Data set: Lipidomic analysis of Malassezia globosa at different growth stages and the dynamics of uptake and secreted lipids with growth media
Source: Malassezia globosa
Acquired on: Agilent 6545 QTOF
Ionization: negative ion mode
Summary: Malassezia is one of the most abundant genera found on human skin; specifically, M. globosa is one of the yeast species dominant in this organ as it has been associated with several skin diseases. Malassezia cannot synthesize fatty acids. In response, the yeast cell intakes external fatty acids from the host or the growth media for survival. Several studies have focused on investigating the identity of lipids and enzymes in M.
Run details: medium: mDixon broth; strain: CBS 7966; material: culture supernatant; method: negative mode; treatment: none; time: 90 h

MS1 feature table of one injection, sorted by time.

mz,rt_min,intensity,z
298.157,2.04,1.4e3,-
491.211,2.04,1.3e3,-
405.276,2.04,1.3e3,-
880.584,2.04,1.3e3,-
733.499,2.04,1.1e3,-
1629.097,2.04,1.0e3,-
528.302,2.04,1.0e3,-
395.264,2.04,1.0e3,-
207.012,2.04,9.9e2,-
518.350,2.05,2.4e3,1
478.305,2.05,1.8e3,-
457.274,2.05,1.8e3,1
462.292,2.05,1.2e3,-
514.328,2.05,1.1e3,-
461.290,2.05,9.8e2,-
593.296,2.05,9.3e2,-
459.274,2.06,2.1e3,1
526.302,2.06,1.4e3,-
472.273,2.06,1.0e3,-
264.967,2.06,9.5e2,-
449.245,2.07,2.0e3,-
109.041,2.08,1.6e3,-
554.125,2.08,1.0e3,-
369.266,2.08,9.8e2,-
574.302,2.09,1.3e3,-
343.286,2.09,1.1e3,-
545.287,2.09,9.8e2,-
496.285,2.09,1.7e3,-
316.257,2.11,9.9e2,-
120.057,2.11,9.7e2,-
140.026,2.11,9.5e2,-
225.796,2.12,9.1e2,-
283.265,2.15,2.5e3,-
177.017,2.15,1.0e3,-
389.271,2.17,9.3e2,-
221.800,2.17,1.3e3,-
447.315,2.18,1.6e3,-
221.024,2.19,1.1e3,-
179.014,2.19,1.0e3,-
225.796,2.22,1.0e3,-
149.005,2.23,1.1e3,-
157.871,2.23,2.1e3,-
220.027,2.24,9.5e2,-
449.329,2.26,1.6e3,1
359.244,2.26,1.3e3,-
146.964,2.27,1.2e3,-
1053.869,2.31,1.1e3,-
130.996,2.33,1.0e3,-
104.998,2.36,1.0e3,-
220.028,2.38,1.1e3,-
113.003,2.38,9.5e2,-
163.908,2.39,9.0e2,-
221.023,2.40,9.9e2,-
249.021,2.41,1.0e3,-
271.228,2.41,1.1e3,-
161.005,2.42,9.2e2,-
169.834,2.42,2.3e3,-
243.197,2.42,1.4e3,1
419.281,2.43,2.0e3,1
132.014,2.44,1.7e3,-
116.025,2.45,1.4e3,-
417.266,2.46,1.3e3,-
983.994,2.46,1.2e3,-
180.924,2.46,1.0e3,-
293.213,2.48,9.1e2,-
175.021,2.48,9.9e2,-
334.240,2.50,1.2e3,-
119.025,2.50,1.2e3,-
223.798,2.52,1.6e3,-
293.180,2.52,9.6e2,-
295.229,2.53,1.2e3,-
175.022,2.55,9.7e2,-
203.016,2.56,2.5e3,-
311.244,2.57,1.9e3,-
838.585,2.57,1.1e3,1
593.362,2.58,1.8e3,-
419.282,2.58,1.3e3,1
221.024,2.60,9.6e2,-
174.006,2.62,9.2e2,-
176.020,2.64,1.1e3,-
134.877,2.64,9.6e2,-
243.198,2.66,1.2e3,-
219.030,2.67,1.1e3,-
129.021,2.67,1.0e3,-
360.256,2.70,1.6e3,-
146.965,2.70,1.0e3,-
854.580,2.71,2.3e3,-
298.240,2.72,1.3e3,-
855.584,2.73,1.2e3,-
171.831,2.74,1.5e3,-
1055.866,2.74,1.1e3,-
246.026,2.77,1.1e3,-
119.025,2.78,1.2e3,-
255.234,2.78,9.8e2,-
182.988,2.80,1.2e3,-
447.276,2.84,9.7e2,1
107.025,2.85,1.4e3,-
533.277,2.87,1.7e3,-
487.269,2.87,1.3e3,-
533.294,2.87,1.2e3,-
420.324,2.87,1.7e3,-
482.277,2.87,1.2e3,-
580.123,2.88,1.6e3,1
535.289,2.88,1.3e3,-
861.553,2.88,1.3e3,1
265.149,2.88,1.2e3,-
421.228,2.88,1.1e3,-
718.529,2.88,1.1e3,-
462.291,2.88,1.1e3,-
577.301,2.88,9.1e2,-
384.256,2.88,2.2e3,1
507.296,2.88,1.9e3,-
109.041,2.88,1.5e3,-
561.288,2.88,1.0e3,-
509.293,2.88,9.1e2,-
293.178,2.89,1.5e3,-
560.292,2.89,9.9e2,-
577.285,2.89,9.4e2,-
297.244,2.89,1.5e3,-
532.297,2.89,1.2e3,-
362.239,2.90,1.2e3,-
155.874,2.92,1.2e3,-
177.016,2.92,1.0e3,-
114.936,2.92,9.6e2,-
132.013,2.97,2.3e3,-
225.795,2.99,1.4e3,-
797.559,2.99,1.1e3,1
149.004,3.00,9.5e2,-
248.024,3.01,1.1e3,-
497.097,3.02,1.0e3,-
116.025,3.03,1.5e3,-
380.263,3.03,1.2e3,-
499.094,3.03,1.2e3,-
369.277,3.06,1.5e3,-
342.266,3.06,1.5e3,-
221.800,3.06,1.4e3,-
854.580,3.09,1.5e3,-
220.027,3.09,1.3e3,-
175.004,3.11,1.1e3,-
248.024,3.13,1.2e3,-
182.921,3.16,1.0e3,-
221.024,3.19,9.8e2,-
257.213,3.20,1.2e3,-
148.008,3.20,9.5e2,-
167.836,3.22,1.9e3,-
177.017,3.24,1.2e3,-
218.031,3.28,9.1e2,-
146.965,3.28,1.2e3,-
219.030,3.28,1.1e3,-
119.025,3.30,1.3e3,-
297.244,3.30,2.3e3,-
233.009,3.32,9.8e2,-
247.025,3.32,9.4e2,-
116.025,3.35,1.4e3,-
134.877,3.37,9.4e2,-
295.229,3.38,2.1e3,-
836.568,3.38,1.3e3,-
176.020,3.41,1.4e3,-
375.292,3.41,1.0e3,-
421.297,3.43,1.6e3,1
180.923,3.43,9.4e2,-
1053.868,3.45,9.4e2,1
138.860,3.48,9.6e2,-
395.293,3.49,9.1e2,-
284.269,3.49,9.3e2,-
297.244,3.51,9.4e2,-
264.965,3.51,9.0e2,-
247.025,3.52,9.8e2,-
157.872,3.53,1.1e3,-
368.282,3.55,1.5e3,-
312.255,3.55,1.2e3,-
105.017,3.56,9.6e2,-
157.015,3.57,1.6e3,-
435.313,3.58,2.5e3,1
983.993,3.60,9.7e2,-
350.272,3.62,1.2e3,-
233.009,3.63,9.8e2,-
174.828,3.64,1.6e3,-
201.023,3.66,1.3e3,-
174.007,3.67,1.2e3,-
182.989,3.67,1.1e3,-
175.021,3.69,1.2e3,-
263.035,3.71,1.0e3,-
109.041,3.72,1.3e3,-
268.265,3.74,2.3e3,-
425.271,3.74,1.7e3,-
470.276,3.74,1.1e3,-
356.263,3.75,2.4e3,-
473.097,3.75,2.3e3,-
375.251,3.75,2.2e3,1
311.169,3.75,2.0e3,-
397.234,3.75,1.5e3,1
647.501,3.75,1.5e3,1
475.094,3.75,1.8e3,1
139.007,3.75,1.2e3,-
418.280,3.75,1.1e3,-
313.292,3.75,1.0e3,-
293.179,3.75,9.9e2,-
355.267,3.75,9.4e2,-
426.267,3.76,1.8e3,-
426.250,3.76,1.7e3,-
399.273,3.76,1.3e3,-
380.243,3.76,1.5e3,-
107.025,3.77,1.5e3,-
339.328,3.77,9.9e2,-
451.308,3.77,1.6e3,1
565.303,3.77,1.1e3,-
121.041,3.78,9.3e2,-
157.015,3.79,1.5e3,-
295.229,3.80,1.2e3,-
104.997,3.81,9.1e2,-
297.244,3.82,9.7e2,-
201.022,3.83,1.1e3,-
157.872,3.84,1.2e3,-
187.003,3.84,1.0e3,-
174.007,3.85,1.2e3,-
130.000,3.85,1.1e3,-
218.031,3.87,1.0e3,-
1053.869,3.89,9.1e2,-
116.025,3.94,1.6e3,-
255.233,3.94,9.9e2,-
157.871,3.94,9.2e2,-
127.897,3.96,1.1e3,-
174.024,3.96,1.1e3,-
105.017,3.97,1.3e3,-
175.022,3.98,1.2e3,-
138.860,3.99,1.2e3,-
879.611,3.99,1.4e3,1
221.800,4.00,1.2e3,-
247.024,4.01,1.5e3,-
248.025,4.02,1.4e3,-
299.260,4.04,1.3e3,-
177.017,4.06,1.3e3,-
473.284,4.06,2.2e3,1
218.032,4.08,1.1e3,-
187.004,4.09,1.1e3,-
176.020,4.10,1.2e3,-
385.241,4.11,1.8e3,-
297.225,4.11,1.3e3,-
343.231,4.12,1.1e3,-
384.243,4.13,1.1e3,-
155.874,4.15,1.5e3,-
116.025,4.16,1.2e3,-
955.970,4.17,1.8e3,-
132.013,4.21,1.6e3,-
315.255,4.22,1.7e3,-
297.245,4.22,1.1e3,-
406.259,4.23,1.5e3,-
294.280,4.23,1.2e3,-
247.024,4.24,1.1e3,-
499.113,4.25,1.9e3,-
382.279,4.25,1.8e3,1
426.287,4.25,1.7e3,1
501.111,4.25,1.5e3,1
374.248,4.25,1.3e3,1
496.288,4.25,9.7e2,-
677.551,4.25,2.3e3,1
339.201,4.25,2.2e3,-
401.267,4.25,1.7e3,1
425.288,4.25,1.2e3,-
699.532,4.25,1.2e3,1
339.328,4.26,9.8e2,-
452.281,4.26,1.6e3,-
364.268,4.26,1.6e3,-
423.249,4.26,1.3e3,-
284.268,4.27,9.2e2,-
219.029,4.28,1.3e3,-
104.997,4.30,9.1e2,-
107.025,4.32,1.6e3,-
264.967,4.32,1.0e3,-
114.936,4.33,9.4e2,-
105.017,4.34,1.0e3,-
148.008,4.34,9.6e2,-
174.025,4.35,1.2e3,-
247.025,4.37,9.4e2,-
403.308,4.37,9.2e2,-
174.828,4.38,1.4e3,-
149.004,4.39,9.3e2,-
161.004,4.41,9.7e2,-
805.985,4.45,9.7e2,-
1053.867,4.45,9.3e2,-
246.028,4.46,1.1e3,-
175.004,4.47,1.4e3,-
221.025,4.48,1.5e3,-
107.025,4.51,1.5e3,-
191.017,4.51,1.2e3,-
161.004,4.52,9.8e2,-
132.013,4.54,1.9e3,-
264.968,4.55,9.2e2,-
113.003,4.58,1.1e3,-
129.021,4.58,1.2e3,-
248.024,4.58,1.1e3,-
201.025,4.59,9.2e2,-
186.007,4.60,9.8e2,-
176.020,4.61,1.0e3,-
182.989,4.62,1.4e3,-
105.017,4.63,9.1e2,-
132.020,4.65,9.4e2,-
246.026,4.65,9.3e2,-
175.022,4.68,1.4e3,-
130.000,4.71,1.4e3,-
221.024,4.71,1.2e3,-
161.004,4.73,9.2e2,-
109.041,4.74,1.3e3,-
232.013,4.76,1.3e3,-
104.997,4.77,9.1e2,-
220.027,4.78,1.0e3,-
246.027,4.81,1.1e3,-
146.966,4.84,9.9e2,-
186.007,4.84,9.4e2,-
106.041,4.84,9.3e2,-
223.798,4.85,1.4e3,-
133.009,4.86,2.3e3,-
105.017,4.86,1.4e3,-
247.024,4.86,1.5e3,-
109.041,4.87,1.4e3,-
119.025,4.88,1.1e3,-
139.006,4.88,1.1e3,-
112.007,4.93,9.1e2,-
838.584,4.98,2.1e3,1
157.872,4.98,1.2e3,-
127.897,4.99,1.0e3,-
414.303,5.01,1.3e3,-
225.795,5.02,1.1e3,-
397.309,5.03,1.0e3,-
155.874,5.04,1.2e3,-
1207.743,5.06,9.5e2,-
104.997,5.06,9.3e2,-
1295.793,5.09,9.1e2,-
103.002,5.10,9.5e2,-
107.025,5.12,1.9e3,-
285.244,5.18,2.4e3,1
265.149,5.19,9.6e2,-
207.008,5.20,9.2e2,-
161.005,5.21,1.0e3,-
217.035,5.23,1.0e3,-
116.026,5.26,1.2e3,-
109.040,5.28,1.4e3,-
113.003,5.28,1.3e3,-
174.828,5.29,1.4e3,-
107.025,5.30,1.2e3,-
104.997,5.30,9.8e2,-
969.007,5.31,9.8e2,-
1036.997,5.33,9.4e2,-
174.007,5.34,1.6e3,-
176.020,5.35,1.0e3,-
109.041,5.37,1.6e3,-
218.032,5.39,1.4e3,-
248.024,5.40,1.3e3,-
149.004,5.43,9.5e2,-
232.013,5.44,9.1e2,-
246.026,5.47,1.1e3,-
220.027,5.48,1.1e3,-
284.269,5.49,9.2e2,-
246.028,5.49,9.1e2,-
113.003,5.49,1.4e3,-
140.026,5.49,9.1e2,-
146.012,5.50,9.2e2,-
119.025,5.50,1.1e3,-
277.218,5.51,2.1e3,-
233.009,5.51,1.4e3,-
171.831,5.53,1.3e3,-
187.004,5.54,1.3e3,-
146.965,5.54,1.1e3,-
105.017,5.55,1.4e3,-
247.024,5.59,1.0e3,-
186.007,5.63,9.4e2,-
263.035,5.64,9.8e2,-
140.025,5.66,9.3e2,-
155.874,5.69,1.1e3,-
175.021,5.70,1.3e3,-
232.013,5.74,1.0e3,-
223.798,5.74,1.4e3,-
247.024,5.75,1.1e3,-
255.234,5.78,1.3e3,-
227.203,5.78,1.3e3,-
147.009,5.81,1.1e3,-
247.026,5.85,9.2e2,-
1503.930,5.85,9.0e2,-
1415.875,5.85,1.0e3,1
107.025,5.87,1.7e3,-
705.445,5.87,9.6e2,-
881.551,5.89,1.4e3,1
749.472,5.90,1.2e3,1
837.524,5.90,1.0e3,-
793.499,5.91,1.5e3,-
428.301,5.91,1.2e3,-
139.007,5.91,1.2e3,-
403.284,5.92,1.0e3,-
339.329,5.92,9.5e2,-
408.275,5.93,1.4e3,1
501.129,5.93,1.1e3,-
503.127,5.93,9.8e2,-
293.179,5.94,9.8e2,-
401.293,5.94,2.2e3,1
218.032,5.95,1.2e3,-
105.017,5.96,1.7e3,-
132.013,5.97,2.2e3,-
232.013,5.98,1.5e3,-
221.024,6.02,1.3e3,-
